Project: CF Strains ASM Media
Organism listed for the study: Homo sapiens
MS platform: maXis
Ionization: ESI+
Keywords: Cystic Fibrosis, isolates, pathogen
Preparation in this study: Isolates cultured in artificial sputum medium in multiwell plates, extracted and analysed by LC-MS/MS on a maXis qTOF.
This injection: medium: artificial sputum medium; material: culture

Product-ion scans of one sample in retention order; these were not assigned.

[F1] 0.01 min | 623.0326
Ion m/z = 123.9927; 125.9912; 245.9344; 289.9447; 331.9603; 351.9625; 391.9764; 393.9672; 395.9762; 413.9745; 415.9715; 455.9840; 475.9940; 477.9901; 540.0071; 541.0098; 558.0156; 623.0319
Height = 11; 10; 8; 12; 9; 16; 8; 28; 9; 10; 15; 19; 14; 41; 81; 21; 29; 100

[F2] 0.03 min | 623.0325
Ion m/z = 269.9357; 289.9445; 329.9490; 331.9511; 333.9516; 351.9539; 393.9649; 395.9682; 414.9680; 415.9734; 455.9920; 475.9988; 477.9920; 494.0106; 540.0052; 541.0114; 558.0215; 623.0311
Height = 8; 14; 12; 13; 7; 27; 25; 8; 7; 14; 18; 13; 30; 8; 75; 16; 39; 100

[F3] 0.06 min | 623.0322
Ion m/z = 185.9472; 290.9343; 327.9607; 351.9564; 373.9642; 391.9704; 393.9751; 413.9765; 415.9698; 455.9910; 456.0788; 475.9937; 477.9858; 540.0068; 541.0135; 558.0175; 559.0204; 623.0328
Height = 11; 13; 11; 11; 19; 10; 22; 15; 26; 26; 11; 14; 48; 86; 17; 44; 12; 100

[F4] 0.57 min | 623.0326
Ion m/z = 125.9898; 168.0048; 185.9519; 312.9361; 331.9540; 333.9550; 393.9720; 415.9731; 416.9640; 455.9887; 457.9750; 475.9936; 476.9826; 477.9897; 540.0057; 558.0112; 621.3199; 623.0326
Height = 12; 9; 7; 8; 9; 7; 13; 14; 10; 28; 11; 15; 9; 22; 70; 47; 7; 100

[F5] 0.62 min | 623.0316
Ion m/z = 289.9451; 290.9309; 311.9427; 333.9489; 354.9326; 393.9719; 413.9806; 414.9848; 415.9769; 455.9821; 457.9819; 475.9959; 477.9851; 540.0045; 541.0107; 558.0201; 559.0177; 623.0333
Height = 20; 12; 10; 10; 9; 26; 15; 9; 15; 14; 15; 15; 53; 100; 11; 22; 17; 83

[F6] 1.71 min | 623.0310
Ion m/z = 125.9886; 248.9829; 255.8505; 268.9834; 331.9511; 351.9614; 352.9413; 393.9723; 415.9760; 455.9870; 457.9818; 475.9912; 477.9900; 540.0059; 541.0091; 558.0123; 559.0079; 623.0317
Height = 15; 14; 10; 13; 23; 14; 17; 11; 22; 21; 15; 13; 46; 100; 18; 29; 10; 93

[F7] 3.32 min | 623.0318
Ion m/z = 255.1169; 269.9344; 330.1749; 331.1400; 331.9578; 351.9574; 393.9716; 413.9813; 415.9698; 416.9679; 435.9754; 475.9923; 477.9916; 540.0065; 541.0063; 558.0213; 559.0272; 623.0326
Height = 11; 12; 11; 11; 17; 20; 19; 14; 29; 12; 12; 21; 44; 84; 12; 51; 11; 100

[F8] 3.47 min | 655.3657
Ion m/z = 120.0833; 187.1432; 199.1062; 203.1024; 215.1387; 216.1389; 227.1025; 228.1068; 244.1276; 300.1563; 326.1708; 327.1754; 409.2087; 441.2350; 442.2313; 507.9684; 512.3098; 541.3021
Height = 6; 22; 26; 8; 27; 7; 100; 15; 7; 18; 83; 11; 7; 33; 7; 7; 6; 10

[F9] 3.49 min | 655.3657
Ion m/z = 84.0977; 121.0831; 159.0911; 187.1447; 199.1113; 227.1011; 245.1243; 268.1831; 297.0876; 300.1557; 326.1702; 383.2237; 397.1111; 410.2105; 441.2319; 458.2037; 463.9960; 512.2999
Height = 15; 15; 17; 20; 22; 100; 15; 15; 16; 43; 63; 20; 15; 15; 31; 19; 16; 16

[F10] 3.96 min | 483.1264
Ion m/z = 99.0463; 130.0631; 149.0111; 182.9887; 208.0903; 208.1706; 216.0916; 243.0978; 249.0661; 253.0572; 268.9125; 297.1077; 300.8992; 314.1309; 325.0974; 333.0195; 333.2045; 451.1359
Height = 14; 14; 13; 15; 14; 16; 13; 17; 13; 100; 13; 14; 12; 14; 17; 12; 18; 14

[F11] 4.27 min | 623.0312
Ion m/z = 125.9989; 183.2067; 225.9890; 329.9546; 351.9673; 353.9471; 393.9720; 395.9679; 400.9149; 402.1442; 415.9646; 455.9937; 477.9915; 478.9831; 540.0082; 541.0166; 558.0153; 623.0308
Height = 8; 11; 9; 9; 13; 18; 22; 16; 10; 15; 23; 9; 39; 10; 78; 17; 28; 100

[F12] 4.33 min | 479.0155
Ion m/z = 130.9989; 182.0918; 195.0117; 198.0800; 204.1152; 243.0112; 258.9849; 260.9760; 276.9939; 277.9975; 279.0731; 283.0321; 295.0074; 296.9472; 298.0078; 306.1601; 306.2157; 313.0047
Height = 15; 16; 14; 15; 14; 19; 41; 21; 100; 25; 17; 15; 46; 14; 14; 14; 13; 14

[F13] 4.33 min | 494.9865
Ion m/z = 116.0423; 116.0680; 120.0790; 121.0503; 164.9305; 185.0742; 202.0642; 208.0589; 217.1303; 266.0583; 274.9564; 290.9742; 292.9658; 293.9635; 294.0018; 294.9723; 362.1426; 405.4653
Height = 12; 13; 13; 15; 15; 14; 13; 14; 13; 13; 89; 25; 100; 16; 14; 19; 15; 13

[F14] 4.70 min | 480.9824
Ion m/z = 92.0504; 129.0599; 160.0804; 164.9218; 167.1101; 199.9982; 212.0229; 216.8404; 222.0554; 243.0735; 261.1494; 277.9832; 295.9846; 312.0663; 313.2086; 338.1614; 349.0629; 350.0661
Height = 15; 17; 14; 15; 14; 15; 14; 15; 16; 53; 17; 17; 21; 14; 19; 15; 100; 16

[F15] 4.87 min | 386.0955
Ion m/z = 119.0010; 120.1183; 121.0263; 136.0846; 137.0022; 145.0591; 202.1123; 221.0703; 253.1362; 259.0593; 264.0358; 265.0457; 266.0411; 343.0667; 345.1649; 358.0995; 384.0837; 386.0947
Height = 12; 11; 11; 13; 15; 11; 12; 11; 11; 11; 12; 17; 14; 13; 14; 11; 11; 100

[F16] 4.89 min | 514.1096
Ion m/z = 155.0131; 159.0635; 202.1037; 225.0662; 229.0157; 234.0925; 291.0675; 320.0611; 321.0645; 322.0555; 347.8881; 348.0574; 349.0548; 379.0715; 380.0724; 381.0826; 381.1328; 385.0273
Height = 16; 13; 13; 14; 18; 18; 13; 100; 18; 15; 16; 58; 41; 66; 37; 15; 14; 15

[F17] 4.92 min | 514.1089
Ion m/z = 137.0047; 166.8995; 191.0189; 226.1351; 247.0469; 301.1857; 320.0595; 321.0607; 337.2154; 345.0022; 348.0554; 348.1328; 352.0099; 356.8809; 379.0703; 380.0780; 381.0941; 480.0830
Height = 15; 15; 16; 16; 15; 20; 100; 41; 19; 16; 82; 16; 16; 18; 62; 18; 19; 16

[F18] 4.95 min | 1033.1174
Ion m/z = 235.1341; 320.0320; 325.0701; 347.0493; 349.0462; 369.0217; 380.1211; 384.9966; 403.0084; 691.0013; 707.1165; 709.0571; 710.0587; 710.1558; 711.0582; 713.0623; 729.6945; 944.0140
Height = 6; 6; 6; 10; 7; 7; 6; 6; 14; 6; 6; 100; 33; 6; 17; 10; 6; 10

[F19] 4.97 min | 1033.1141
Ion m/z = 45.9423; 109.0004; 133.0845; 325.0694; 384.9936; 391.0149; 404.0044; 421.0227; 505.0254; 639.0018; 706.1155; 709.0571; 709.9886; 710.0591; 711.0573; 712.0579; 713.0324; 944.1066
Height = 8; 8; 7; 8; 8; 10; 8; 7; 7; 8; 14; 100; 7; 39; 16; 9; 13; 9

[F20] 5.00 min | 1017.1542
Ion m/z = 115.0339; 136.0569; 295.1518; 327.0974; 350.0683; 369.0276; 371.0297; 391.0149; 433.1410; 516.9598; 526.9144; 590.3053; 665.0036; 689.0538; 694.0997; 695.0826; 929.6924; 974.3591
Height = 13; 13; 9; 10; 14; 100; 18; 11; 12; 13; 10; 14; 9; 11; 13; 10; 13; 9

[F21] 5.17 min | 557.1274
Ion m/z = 145.9287; 162.0762; 223.0995; 296.8308; 298.1646; 366.0870; 366.3310; 367.0951; 368.0979; 369.0869; 384.4077; 385.8628; 391.1011; 405.1304; 406.1099; 463.0717; 542.1010; 543.1107
Height = 12; 13; 12; 15; 13; 26; 12; 100; 44; 15; 14; 12; 11; 11; 20; 13; 21; 18

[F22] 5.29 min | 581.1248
Ion m/z = 129.1026; 137.0092; 146.0243; 176.0696; 240.1627; 258.1498; 259.1519; 300.9962; 325.0656; 398.1012; 405.0494; 417.0997; 420.0752; 437.1359; 479.2606; 520.0693; 548.0850; 563.1121
Height = 15; 11; 26; 12; 13; 100; 20; 11; 11; 12; 12; 13; 14; 22; 11; 11; 13; 13

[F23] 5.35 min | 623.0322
Ion m/z = 125.9953; 177.1633; 246.0078; 351.9550; 391.9784; 393.9713; 413.9731; 455.9877; 457.9788; 470.7950; 475.9909; 476.0259; 477.9875; 540.0056; 541.0077; 558.0162; 559.0175; 623.0298
Height = 10; 10; 11; 12; 12; 11; 16; 16; 11; 12; 14; 10; 34; 85; 16; 24; 12; 100

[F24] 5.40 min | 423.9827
Ion m/z = 81.0702; 110.0551; 133.1005; 174.9661; 183.9449; 223.0935; 227.0868; 244.1673; 284.9952; 289.0091; 301.0105; 321.0005; 321.9999; 322.9864; 333.9908; 349.0534; 377.8956; 382.1416
Height = 12; 11; 11; 11; 11; 11; 11; 13; 11; 100; 15; 63; 19; 12; 28; 11; 11; 13

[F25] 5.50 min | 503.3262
Ion m/z = 49.8978; 159.0669; 188.1038; 242.1510; 244.1695; 245.1726; 246.1767; 260.1643; 261.1664; 261.2525; 262.1734; 292.1643; 337.2157
Height = 2; 3; 2; 2; 100; 15; 2; 64; 9; 2; 4; 2; 3

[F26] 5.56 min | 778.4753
Ion m/z = 110.0968; 149.0453; 152.9732; 211.0892; 234.1596; 252.1030; 260.1651; 261.1678; 269.1998; 310.0576; 312.7868; 348.1961; 382.9631; 435.9502; 441.2790; 519.9060; 530.9509; 653.0012
Height = 12; 10; 14; 15; 12; 12; 100; 19; 12; 11; 12; 14; 13; 12; 10; 11; 14; 12

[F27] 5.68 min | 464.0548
Ion m/z = 125.9811; 134.0654; 211.0315; 214.0250; 217.0389; 226.0815; 235.0457; 245.0515; 248.0385; 259.2065; 281.1359; 289.0467; 291.9570; 296.8754; 334.0037; 367.0809; 436.0623; 464.0561
Height = 8; 6; 6; 7; 18; 8; 6; 6; 8; 6; 6; 6; 7; 7; 7; 6; 6; 100

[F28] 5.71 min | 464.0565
Ion m/z = 97.0623; 133.0620; 149.0550; 161.0781; 190.0314; 190.9280; 208.9029; 217.0418; 264.9052; 295.1073; 296.9713; 317.0906; 327.0829; 328.0649; 352.1130; 365.2361; 406.0661; 464.0537
Height = 14; 29; 9; 10; 15; 12; 10; 17; 11; 10; 9; 10; 11; 10; 10; 13; 21; 100

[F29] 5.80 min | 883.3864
Ion m/z = 149.0186; 262.9709; 297.1288; 299.1332; 369.1097; 374.9876; 453.1867; 454.1913; 469.1596; 508.1971; 533.1470; 573.2364; 574.7366; 593.3563; 595.2170; 703.9625; 755.3572; 846.4667
Height = 9; 8; 9; 16; 9; 8; 100; 36; 10; 9; 9; 7; 8; 9; 7; 8; 8; 8

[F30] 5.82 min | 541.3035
Ion m/z = 123.0443; 158.0573; 170.0940; 200.8651; 209.1183; 211.0838; 258.1844; 260.1646; 269.1378; 280.1648; 282.1448; 283.1437; 284.1649; 286.1791; 286.2248; 287.1167; 395.9909; 541.2996
Height = 15; 12; 15; 16; 12; 12; 13; 13; 12; 28; 100; 39; 21; 27; 13; 12; 13; 19

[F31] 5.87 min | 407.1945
Ion m/z = 133.0982; 142.0668; 146.0596; 146.0824; 147.0643; 171.0526; 175.1475; 183.0696; 196.0764; 239.0026; 249.1020; 254.1587; 276.0880; 277.0965; 278.1029; 285.9457; 293.0918; 296.0607
Height = 9; 10; 22; 12; 14; 20; 10; 14; 15; 10; 12; 10; 14; 100; 11; 10; 15; 9

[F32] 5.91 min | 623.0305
Ion m/z = 99.9943; 203.7603; 218.0833; 291.9427; 331.9612; 351.9665; 393.9649; 413.9744; 415.9719; 455.9839; 475.9899; 477.9878; 538.0049; 540.0051; 542.0021; 558.0200; 559.0258; 623.0322
Height = 14; 8; 8; 9; 21; 14; 13; 14; 8; 10; 16; 36; 10; 100; 8; 27; 10; 72

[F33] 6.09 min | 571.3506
Ion m/z = 99.0780; 117.0531; 143.0137; 149.0549; 162.0533; 185.0896; 226.1711; 247.1439; 267.0839; 275.0266; 286.1794; 287.1845; 288.1848; 304.2847; 367.9229; 437.1898; 438.1993; 537.2444
Height = 7; 6; 7; 6; 8; 6; 7; 5; 8; 5; 100; 12; 5; 6; 5; 15; 8; 6

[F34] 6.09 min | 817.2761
Ion m/z = 103.0386; 119.0880; 184.0759; 185.0707; 312.1248; 354.3918; 371.0453; 378.1156; 400.1393; 403.0696; 404.0742; 405.1852; 406.1861; 435.9583; 437.1934; 438.1942; 439.1931; 483.1892
Height = 11; 14; 25; 11; 13; 11; 16; 10; 10; 44; 12; 13; 9; 12; 100; 36; 15; 10

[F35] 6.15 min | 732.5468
Ion m/z = 111.1171; 117.0898; 120.0791; 175.1331; 184.0758; 199.0605; 212.0897; 233.1721; 286.9349; 290.0276; 291.2102; 311.2278; 436.9968; 437.1933; 437.7368; 438.1992; 439.1978; 592.0981
Height = 12; 60; 12; 40; 17; 10; 10; 17; 11; 10; 14; 11; 12; 100; 10; 18; 10; 10

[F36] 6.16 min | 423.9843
Ion m/z = 149.0082; 173.9644; 187.9633; 276.9387; 289.0095; 290.0118; 292.9701; 293.0012; 300.0024; 302.0075; 307.0218; 308.0192; 320.9980; 322.0008; 323.0348; 332.9813; 333.9886; 422.2215
Height = 10; 14; 11; 15; 94; 17; 11; 12; 14; 14; 56; 21; 100; 11; 11; 22; 27; 13

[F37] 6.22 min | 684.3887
Ion m/z = 101.1066; 114.8974; 154.1359; 160.8234; 164.0790; 184.0769; 240.0980; 270.1843; 271.1895; 272.2015; 273.2034; 294.1758; 435.9419; 479.2213; 482.2766; 509.0535; 577.0933; 580.1201
Height = 8; 8; 9; 9; 9; 11; 8; 100; 21; 92; 12; 8; 9; 8; 9; 11; 9; 8

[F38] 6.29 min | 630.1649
Ion m/z = 197.0659; 231.1640; 232.1291; 265.2132; 288.1956; 310.1697; 320.0248; 324.2324; 335.9720; 342.2462; 367.0582; 463.1663; 524.8994; 539.2001; 584.1707; 628.1190; 628.3981; 630.1635
Height = 7; 7; 11; 8; 9; 10; 9; 8; 7; 10; 8; 8; 8; 9; 8; 8; 9; 100

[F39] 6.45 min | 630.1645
Ion m/z = 168.0083; 213.1070; 231.1125; 237.9374; 277.1603; 334.8833; 367.0237; 428.2151; 441.8428; 452.1223; 463.1675; 464.1739; 504.1835; 529.1568; 584.1839; 585.0474; 602.4651; 630.1647
Height = 4; 5; 4; 5; 5; 4; 4; 5; 4; 6; 6; 4; 8; 4; 6; 5; 4; 100

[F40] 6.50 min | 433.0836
Ion m/z = 131.0217; 133.0661; 135.0801; 168.0031; 248.0135; 255.0182; 264.2684; 266.9652; 272.1595; 301.0996; 335.0180; 336.9975; 342.0428; 343.0512; 370.0377; 371.0438; 372.0296; 401.1500
Height = 11; 11; 10; 12; 13; 11; 10; 10; 10; 10; 11; 21; 21; 11; 100; 34; 28; 10

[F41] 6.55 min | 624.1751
Ion m/z = 296.0298; 322.2747; 367.0401; 368.0419; 371.9627; 393.9700; 410.0483; 455.9816; 475.9980; 477.9884; 523.0729; 540.0071; 541.0073; 558.0172; 558.0889; 622.0291; 624.1818
Height = 2; 4; 4; 3; 3; 5; 2; 4; 4; 4; 3; 14; 3; 5; 3; 100; 2

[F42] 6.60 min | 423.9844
Ion m/z = 134.9507; 136.0197; 183.0669; 183.1099; 238.0939; 277.1008; 280.2599; 287.0190; 289.0114; 307.0154; 307.0415; 308.0256; 319.0582; 320.9963; 322.0005; 333.9900; 368.0451; 419.0749
Height = 17; 17; 19; 18; 17; 25; 21; 28; 100; 37; 23; 19; 18; 99; 56; 50; 19; 18

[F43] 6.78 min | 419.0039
Ion m/z = 82.0647; 123.0817; 146.0598; 209.9853; 211.0861; 232.9594; 250.9804; 275.0081; 276.9282; 285.9825; 289.0104; 290.0106; 293.0097; 307.0161; 319.0013; 320.9991; 322.0018; 333.9882
Height = 29; 22; 28; 19; 21; 34; 19; 25; 20; 24; 100; 28; 24; 46; 21; 78; 26; 47

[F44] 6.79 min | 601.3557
Ion m/z = 120.0812; 124.1205; 211.1325; 212.1330; 217.0512; 219.1738; 238.0508; 242.1103; 258.1449; 267.2691; 270.9507; 317.0444; 339.2871; 455.2996; 488.8863; 496.1874; 545.3423; 601.3518
Height = 13; 15; 14; 15; 12; 17; 15; 12; 12; 13; 13; 16; 14; 32; 12; 13; 14; 100

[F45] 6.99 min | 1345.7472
Ion m/z = 111.0499; 171.1403; 531.1063; 580.5411; 593.3996; 605.1465; 671.1736; 673.3734; 674.3692; 674.4580; 690.3351; 691.1313; 694.8309; 695.3588; 695.4598; 696.3599; 697.3882; 706.3218
Height = 14; 12; 12; 12; 13; 11; 10; 35; 24; 12; 12; 10; 12; 100; 10; 40; 10; 12

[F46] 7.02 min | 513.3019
Ion m/z = 184.0702; 197.1108; 211.1292; 243.0142; 263.0545; 271.1698; 289.0125; 343.1783; 344.1796; 349.0666; 350.0717; 357.1877; 367.2436; 369.2546; 377.2001; 433.1486; 451.2203; 513.3027
Height = 15; 62; 19; 14; 14; 14; 15; 30; 23; 21; 21; 31; 55; 14; 19; 16; 16; 100

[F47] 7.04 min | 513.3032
Ion m/z = 80.1012; 105.0683; 183.1000; 184.0764; 197.1125; 198.1164; 211.1281; 258.1066; 259.0496; 329.1568; 343.1711; 344.1699; 349.0618; 357.1916; 358.1927; 367.2425; 368.2891; 513.3017
Height = 12; 12; 18; 18; 80; 13; 33; 24; 12; 13; 41; 22; 26; 22; 15; 58; 13; 100

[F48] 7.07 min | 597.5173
Ion m/z = 53.9230; 98.9843; 111.0835; 115.0842; 155.0098; 197.0758; 261.0358; 298.2180; 300.2339; 305.2587; 323.2642; 324.2513; 341.0703; 341.3039; 341.3678; 342.3036; 380.1829; 416.2475
Height = 8; 10; 10; 19; 35; 8; 13; 13; 11; 9; 7; 8; 7; 100; 14; 18; 8; 7

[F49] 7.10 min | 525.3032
Ion m/z = 83.0872; 115.9652; 129.9046; 133.9734; 143.0827; 183.0993; 187.0605; 211.0845; 212.0918; 237.0613; 250.9585; 288.9046; 312.1508; 329.1550; 341.3004; 349.0571; 379.2448; 525.2988
Height = 15; 14; 14; 13; 15; 49; 17; 16; 17; 14; 13; 13; 13; 83; 18; 13; 33; 100

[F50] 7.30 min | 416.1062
Ion m/z = 137.0047; 221.0704; 222.0752; 233.0714; 237.0495; 238.0521; 248.0821; 249.0818; 265.0432; 266.0471; 289.0081; 320.9985; 338.0894; 366.0663; 367.0775; 384.0804; 385.0831; 386.0806
Height = 4; 29; 4; 2; 11; 3; 14; 2; 38; 5; 4; 4; 3; 5; 3; 100; 19; 4

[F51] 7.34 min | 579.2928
Ion m/z = 129.1038; 133.0706; 151.0077; 151.1421; 197.1244; 208.1077; 212.1012; 301.1402; 302.1466; 303.1438; 305.2078; 308.9489; 321.0068; 339.6766; 349.0645; 543.3435; 553.2527; 554.8580
Height = 12; 9; 9; 10; 12; 9; 10; 100; 56; 25; 10; 10; 11; 11; 10; 10; 10; 13

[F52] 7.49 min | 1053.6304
Ion m/z = 103.0366; 165.0481; 282.3238; 379.1670; 380.1753; 455.3067; 527.3139; 544.2976; 545.2911; 546.2949; 546.3506; 547.3579; 548.4528; 549.2996; 550.3043; 551.3123; 553.3392; 562.3096
Height = 4; 5; 4; 13; 6; 5; 11; 6; 6; 6; 21; 24; 5; 100; 30; 11; 5; 5

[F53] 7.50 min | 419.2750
Ion m/z = 82.0685; 106.8712; 209.9875; 222.9036; 265.0425; 266.0462; 267.9327; 283.9795; 289.0068; 289.7061; 290.0086; 307.0229; 320.9992; 321.9968; 322.9984; 333.9828; 384.0828; 419.2771
Height = 14; 15; 23; 17; 22; 27; 15; 14; 55; 15; 24; 24; 100; 28; 28; 17; 16; 63

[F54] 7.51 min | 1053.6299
Ion m/z = 172.1458; 276.3437; 379.1751; 381.1953; 455.3024; 527.3324; 546.3583; 547.3539; 548.3737; 548.5413; 549.2982; 549.5380; 550.2046; 550.3045; 550.3558; 551.3034; 765.1407; 867.5267
Height = 7; 7; 9; 7; 8; 7; 38; 28; 8; 8; 100; 8; 8; 47; 7; 16; 7; 7

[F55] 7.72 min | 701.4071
Ion m/z = 71.9913; 106.1244; 179.1425; 184.0737; 185.0707; 186.0780; 242.2824; 315.1078; 349.1908; 409.2916; 410.2941; 445.2086; 503.2395; 531.2759; 555.3521; 556.3615; 605.5364; 701.4099
Height = 9; 9; 8; 100; 9; 10; 9; 22; 8; 57; 14; 8; 15; 11; 19; 11; 12; 86

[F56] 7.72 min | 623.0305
Ion m/z = 111.1254; 271.0587; 288.9316; 331.0095; 354.9363; 395.9739; 455.9851; 456.0701; 469.2863; 475.9900; 477.9871; 479.9916; 484.3741; 519.9965; 540.0056; 541.0018; 558.0202; 623.0316
Height = 14; 11; 12; 13; 12; 23; 12; 12; 11; 31; 38; 14; 12; 17; 76; 12; 29; 100

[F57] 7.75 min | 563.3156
Ion m/z = 102.0542; 144.0306; 211.1007; 218.0805; 224.0773; 247.1298; 265.1415; 285.1411; 321.2582; 365.1657; 379.1704; 380.1698; 384.0815; 393.1844; 416.3163; 546.4850; 561.3999; 563.3163
Height = 14; 11; 12; 11; 13; 11; 11; 14; 14; 19; 100; 29; 11; 31; 11; 11; 18; 12

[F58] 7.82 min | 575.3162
Ion m/z = 149.0177; 210.1169; 211.0891; 215.1054; 233.1130; 248.0446; 250.1687; 260.1706; 283.2679; 284.2506; 311.1856; 340.2886; 365.2739; 379.1705; 380.1711; 432.3796; 440.1604; 575.3173
Height = 6; 6; 6; 6; 19; 6; 7; 5; 6; 5; 5; 5; 5; 100; 15; 6; 5; 7

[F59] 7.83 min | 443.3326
Ion m/z = 81.0666; 112.0451; 124.1205; 165.1144; 219.0796; 230.0228; 253.1846; 271.1830; 275.1977; 283.2625; 284.2620; 285.2704; 334.3196; 340.3201; 341.3257; 377.6869; 440.4192; 443.3340
Height = 9; 8; 8; 8; 9; 10; 9; 9; 8; 20; 15; 10; 9; 16; 15; 9; 10; 100

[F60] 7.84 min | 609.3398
Ion m/z = 100.1096; 120.0093; 133.0867; 168.0186; 184.0751; 185.8639; 219.0091; 260.1627; 284.1804; 334.8979; 349.0657; 378.9939; 379.0752; 400.1155; 425.4024; 606.2328; 606.5510; 609.3401
Height = 13; 12; 14; 12; 19; 11; 14; 18; 12; 12; 15; 12; 14; 12; 18; 14; 15; 100
